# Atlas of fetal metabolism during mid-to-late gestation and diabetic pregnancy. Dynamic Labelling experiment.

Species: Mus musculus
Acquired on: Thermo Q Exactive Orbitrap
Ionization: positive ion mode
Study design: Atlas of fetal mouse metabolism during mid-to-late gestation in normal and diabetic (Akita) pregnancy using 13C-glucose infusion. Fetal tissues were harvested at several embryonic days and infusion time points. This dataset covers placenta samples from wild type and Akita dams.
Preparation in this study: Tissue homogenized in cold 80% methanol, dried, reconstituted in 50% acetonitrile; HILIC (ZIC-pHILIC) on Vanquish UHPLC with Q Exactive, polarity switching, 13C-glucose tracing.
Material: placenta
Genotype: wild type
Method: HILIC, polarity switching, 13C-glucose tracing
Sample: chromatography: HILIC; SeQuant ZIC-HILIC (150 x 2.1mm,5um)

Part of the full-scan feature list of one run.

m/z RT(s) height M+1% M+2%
744.0802 597 7.1e4 27 -
798.9543 597 6.2e4 - -
732.5417 597 3.5e4 - -
732.3750 597 3.2e4 - -
829.2797 597 3.0e4 33 -
204.1472 597 3.0e4 - -
799.1371 597 2.6e4 - -
799.2285 597 2.2e4 - -
732.7921 597 2.0e4 - -
878.6495 597 1.9e4 - -
810.4133 597 1.8e4 - -
743.1309 597 1.7e4 - -
158.1286 597 1.6e4 - -
743.2132 597 1.6e4 - -
372.5437 597 1.5e4 - -
676.0378 597 1.4e4 - -
878.8495 597 1.4e4 - -
891.4549 597 1.3e4 - -
391.1810 597 9.6e3 - -
878.9496 597 8.7e3 - -
443.5243 597 8.3e3 - -
879.0489 597 7.9e3 - -
327.0072 597 5.8e3 - -
148.0602 600 9.2e4 11 -
208.9819 600 7.5e4 - -
851.2612 600 6.5e4 35 14
142.9479 600 6.3e4 - -
846.3062 600 4.2e4 34 -
732.4589 600 4.0e4 - -
798.7719 600 3.2e4 - -
810.5037 600 2.5e4 - -
315.0789 600 2.5e4 - -
339.0578 600 2.1e4 - -
743.0452 600 1.8e4 - -
84.0445 600 1.6e4 - -
878.7488 600 1.5e4 - -
320.1081 600 1.5e4 - -
732.2078 600 1.5e4 131 -
233.9737 600 1.3e4 - -
394.0903 600 1.2e4 - -
333.0573 600 8.9e3 - -
891.5539 600 8.1e3 - -
114.1189 600 8.0e3 - -
565.7970 600 7.2e3 - -
136.0868 600 7.1e3 - -
187.0000 604 1.1e5 12 -
327.0788 604 6.5e4 - -
140.9945 604 6.5e4 - -
263.0868 604 5.4e4 - -
86.0605 604 4.9e4 - -
190.0100 604 3.9e4 - -
230.9636 604 3.4e4 - -
305.0971 604 3.0e4 - -
211.9921 604 3.0e4 - -
143.0013 604 2.3e4 - -
810.6863 604 2.1e4 - -
404.0242 604 1.9e4 - -
810.5961 604 1.5e4 - -
343.0528 604 1.4e4 - -
103.0868 604 1.3e4 - -
286.9587 604 1.2e4 - -
264.9770 604 8.9e3 - -
315.1850 604 8.4e3 - -
252.9452 604 7.5e3 - -
212.1640 604 6.6e3 - -
290.0975 607 2.3e4 - -
174.0395 607 1.9e4 - -
96.0640 607 7.5e3 - -
146.1650 607 6.4e3 - -
96.0892 607 6.1e3 - -
313.0632 611 5.7e4 - -
128.9534 611 4.6e4 - -
134.0446 611 4.1e4 - -
164.9298 611 3.6e4 - -
993.9052 611 2.7e4 - -
193.0942 611 2.1e4 - -
280.9345 611 1.2e4 - -
679.0653 611 8.6e3 - -
246.9211 611 7.6e3 - -
262.9064 611 6.9e3 - -
242.9068 611 6.7e3 - -
158.0446 611 5.8e3 - -
828.0871 614 1.1e5 77 -
621.3172 614 1.1e5 - -
710.3624 614 9.9e4 - -
621.5676 614 7.9e4 - -
827.9195 614 7.7e4 149 -
621.1915 614 7.7e4 69 -
709.6462 614 7.0e4 39 -
710.5051 614 5.8e4 - -
993.7045 614 4.3e4 - -
340.0799 614 4.2e4 - -
621.0667 614 4.1e4 - -
827.7518 614 4.0e4 75 -
993.5037 614 4.0e4 - -
220.9247 614 2.8e4 - -
993.3037 614 2.7e4 42 -
994.1058 614 2.2e4 - -
156.9482 614 1.5e4 - -
144.9272 614 1.4e4 - -
164.1279 614 9.0e3 - -
396.9151 614 8.9e3 - -
302.9162 614 8.5e3 - -
212.0330 614 8.5e3 - -
84.0810 614 7.3e3 - -
108.0810 614 7.1e3 - -
78.8966 614 6.6e3 - -
391.9596 614 5.6e3 - -
144.9928 614 4.8e3 - -
238.0373 618 7.8e4 - -
621.8184 618 2.0e4 - -
198.9432 618 1.4e4 - -
993.1026 618 1.4e4 - -
129.1021 618 8.2e3 - -
142.9383 621 9.7e4 - -
164.9202 621 6.1e4 - -
590.0881 621 3.8e4 - -
262.8873 621 2.8e4 - -
612.0697 621 1.1e4 - -
309.0938 621 8.1e3 - -
211.1690 621 7.8e3 - -
355.0179 624 6.5e4 - -
293.0971 624 3.4e4 - -
184.0898 624 3.3e4 - -
188.1754 624 2.2e4 - -
333.0854 624 2.0e4 - -
723.7863 624 1.9e4 - -
616.2541 624 1.9e4 - -
423.1819 624 1.4e4 - -
431.0415 624 1.2e4 - -
622.0686 624 1.1e4 - -
175.0898 624 8.0e3 - -
183.1013 624 7.3e3 - -
103.9558 624 7.3e3 - -
176.0916 624 6.2e3 - -
733.1068 628 1.2e5 27 14
212.1053 628 8.4e4 - -
375.2228 628 8.2e4 - -
277.1024 628 8.1e4 - -
275.5667 628 7.0e4 - -
259.0919 628 6.6e4 - -
537.0975 628 6.4e4 - -
755.0883 628 4.8e4 36 -
365.2060 628 4.7e4 - -
192.1227 628 3.1e4 - -
313.1749 628 3.0e4 19 -
168.0686 628 2.6e4 - -
621.9427 628 2.5e4 - -
853.0545 628 2.0e4 - -
537.5998 628 1.9e4 - -
257.1487 628 1.8e4 - -
195.1330 628 1.3e4 - -
712.3599 628 1.2e4 - -
157.1697 628 1.2e4 - -
172.0965 628 1.1e4 - -
228.2316 628 9.8e3 - -
329.0041 628 9.6e3 - -
239.1482 628 9.4e3 - -
153.1020 628 9.3e3 - -
844.2465 628 8.9e3 - -
167.1065 628 8.7e3 - -
213.1594 628 8.5e3 - -
140.0704 628 8.3e3 - -
268.1034 628 7.7e3 - -
190.0497 628 7.7e3 - -
111.0443 628 7.4e3 - -
158.1649 628 6.8e3 - -
139.1228 628 6.6e3 - -
314.1458 628 6.6e3 - -
195.1377 628 6.4e3 - -
226.1068 628 6.1e3 - -
185.1534 628 5.7e3 - -
88.0761 631 9.6e4 - -
213.0939 631 6.6e4 - -
651.1142 631 6.4e4 27 25
298.5695 631 6.2e4 - -
383.2165 631 6.2e4 20 -
279.0926 631 5.8e4 - -
824.2436 631 3.9e4 34 -
70.5705 631 3.7e4 - -
112.1151 631 3.4e4 - -
338.3407 631 3.4e4 24 -
142.0861 631 3.0e4 - -
269.5668 631 2.9e4 - -
228.1953 631 2.9e4 - -
669.0767 631 2.7e4 - -
154.0860 631 2.3e4 - -
290.2680 631 1.7e4 - -
671.0742 631 1.5e4 - -
283.1646 631 1.4e4 - -
166.0860 631 1.3e4 - -
191.1135 631 1.3e4 - -
369.0225 631 1.3e4 - -
228.1227 631 1.1e4 - -
226.1798 631 1.1e4 - -
156.1017 631 9.6e3 - -
225.1229 631 9.4e3 - -
371.0228 631 9.3e3 - -
187.1074 631 9.3e3 - -
795.1085 631 8.7e3 - -
